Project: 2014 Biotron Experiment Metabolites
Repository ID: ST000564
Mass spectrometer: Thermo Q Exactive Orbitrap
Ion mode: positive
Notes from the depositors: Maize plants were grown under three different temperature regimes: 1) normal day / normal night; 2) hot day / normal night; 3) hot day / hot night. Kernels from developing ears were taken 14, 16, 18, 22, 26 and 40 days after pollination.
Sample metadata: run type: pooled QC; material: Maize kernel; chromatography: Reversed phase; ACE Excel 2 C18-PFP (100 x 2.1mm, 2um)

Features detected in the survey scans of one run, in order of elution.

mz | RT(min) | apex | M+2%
114.0555 | 17.45 | 6.4e4 | -
169.1225 | 17.45 | 4.5e4 | -
135.1205 | 17.46 | 4.5e5 | -
149.1301 | 17.46 | 2.0e5 | -
121.0532 | 17.46 | 2.0e5 | -
157.1591 | 17.46 | 4.8e4 | -
109.0639 | 17.47 | 1.4e5 | -
120.0526 | 17.47 | 9.5e4 | -
117.0327 | 17.47 | 7.7e4 | -
121.0763 | 17.47 | 4.8e4 | -
135.0375 | 17.47 | 4.2e5 | -
135.1223 | 17.47 | 2.6e5 | -
135.0452 | 17.47 | 1.6e5 | -
99.0810 | 17.48 | 7.2e4 | -
118.0529 | 17.49 | 2.8e5 | -
